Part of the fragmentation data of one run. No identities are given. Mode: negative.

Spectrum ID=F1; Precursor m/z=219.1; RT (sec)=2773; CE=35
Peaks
[172.9 4]
[175.0 6]
[182.9 3]
[201.0 100]
[202.0 6]
[203.1 3]

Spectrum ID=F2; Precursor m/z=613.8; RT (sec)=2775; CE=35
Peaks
[188.7 15]
[353.1 53]
[356.3 18]
[484.1 29]
[512.4 18]
[514.9 19]
[523.3 49]
[526.2 25]
[570.9 32]
[585.5 76]
[593.2 39]
[595.8 100]
[599.1 23]
[605.1 70]

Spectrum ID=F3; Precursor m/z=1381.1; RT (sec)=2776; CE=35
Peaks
[1310.4 100]

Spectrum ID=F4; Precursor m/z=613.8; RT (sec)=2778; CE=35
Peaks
[357.3 23]
[402.1 18]
[459.8 12]
[551.7 22]
[553.9 15]
[565.4 12]
[567.6 100]
[568.2 23]
[569.3 23]
[576.3 18]
[577.0 15]
[596.1 24]
[604.3 18]
[613.8 10]

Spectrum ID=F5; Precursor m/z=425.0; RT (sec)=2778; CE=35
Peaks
[238.9 13]
[254.7 19]
[329.1 22]
[351.0 23]
[356.8 43]
[365.0 30]
[366.3 22]
[379.0 69]
[380.7 39]
[388.0 42]
[389.1 38]
[405.0 17]
[407.0 100]
[416.3 42]

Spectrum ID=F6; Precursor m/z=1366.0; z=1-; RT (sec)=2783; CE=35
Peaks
[1006.1 90]
[1085.6 100]
[1206.1 38]
[1366.0 24]

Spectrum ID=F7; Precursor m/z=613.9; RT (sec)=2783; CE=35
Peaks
[267.2 48]
[324.4 22]
[525.9 41]
[542.0 22]
[550.0 40]
[559.1 23]
[567.5 44]
[568.1 70]
[568.9 68]
[577.8 25]
[580.2 27]
[581.5 33]
[595.0 42]
[595.8 100]

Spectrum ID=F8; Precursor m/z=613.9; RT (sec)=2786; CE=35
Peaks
[315.0 8]
[435.7 24]
[525.9 7]
[567.9 46]
[569.9 25]
[592.4 25]
[595.7 100]

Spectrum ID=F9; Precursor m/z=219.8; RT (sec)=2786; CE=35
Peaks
[172.9 2]
[175.0 5]
[201.1 100]
[202.0 30]
[203.1 4]
[205.1 2]

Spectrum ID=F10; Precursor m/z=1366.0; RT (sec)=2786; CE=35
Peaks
[1206.2 100]
[1347.2 92]

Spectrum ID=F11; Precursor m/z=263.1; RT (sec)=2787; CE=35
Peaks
[92.9 5]
[151.1 8]
[179.0 3]
[185.1 3]
[201.2 22]
[203.2 3]
[217.0 8]
[219.1 78]
[220.1 6]
[225.2 4]
[227.2 7]
[235.0 4]
[245.1 100]
[245.9 5]

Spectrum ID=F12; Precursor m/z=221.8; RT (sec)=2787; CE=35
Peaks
[175.0 24]
[177.1 28]
[193.2 6]
[203.1 71]
[204.0 100]

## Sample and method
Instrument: LTQ-FT (Thermo Fisher Scientific)
Sample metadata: blank injection
Study: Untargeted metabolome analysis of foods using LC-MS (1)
